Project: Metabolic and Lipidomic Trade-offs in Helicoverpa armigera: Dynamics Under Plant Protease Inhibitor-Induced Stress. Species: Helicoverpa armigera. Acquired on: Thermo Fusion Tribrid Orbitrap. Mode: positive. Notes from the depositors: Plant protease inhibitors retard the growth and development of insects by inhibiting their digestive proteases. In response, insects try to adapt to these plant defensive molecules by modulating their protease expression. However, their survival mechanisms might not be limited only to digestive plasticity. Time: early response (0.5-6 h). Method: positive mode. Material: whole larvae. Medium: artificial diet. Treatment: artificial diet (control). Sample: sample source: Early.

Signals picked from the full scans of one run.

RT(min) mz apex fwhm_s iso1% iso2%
2.49 518.287 1.1e5 16 - -
2.49 447.250 8.8e4 18 - -
2.49 766.527 8.6e4 14 - -
2.52 996.601 1.2e5 21 - -
2.52 560.300 1.1e5 14 - -
2.55 460.279 5.0e5 26 29 -
2.55 307.225 4.2e5 21 - -
2.55 325.235 4.0e5 14 20 -
2.55 972.596 3.0e5 16 - -
2.55 488.297 3.0e5 21 - -
2.55 1007.628 2.7e5 18 - -
2.55 965.580 1.7e5 16 - -
2.55 582.309 1.4e5 21 - -
2.55 366.334 1.2e5 11 - -
2.55 675.442 1.2e5 21 - -
2.55 597.300 1.1e5 11 - -
2.55 1017.121 9.4e4 12 - -
2.55 722.500 8.8e4 14 - -
2.55 1007.595 6.2e4 9 - -
2.55 435.247 5.7e4 12 - -
2.58 1028.606 1.8e5 21 - -
2.58 453.267 1.5e5 27 - -
2.58 530.317 1.4e5 12 - -
2.58 263.235 1.3e5 32 - -
2.58 342.262 1.3e5 14 - -
2.58 418.386 1.2e5 12 - -
2.58 482.366 1.0e5 11 - -
2.58 1053.120 8.6e4 9 - -
2.58 506.285 7.5e4 18 - -
2.58 318.298 5.1e4 25 - -
2.58 363.191 5.0e4 16 - -
2.61 678.474 1.0e5 13 - -
2.61 791.951 1.0e5 11 51 -
2.61 999.536 8.7e4 16 - -
2.61 665.494 8.2e4 14 - -
2.61 291.230 7.2e4 14 - -
2.64 849.664 8.7e5 11 51 17
2.64 1042.587 4.3e5 16 30 -
2.64 522.253 3.5e5 25 - -
2.64 914.604 2.4e5 13 69 -
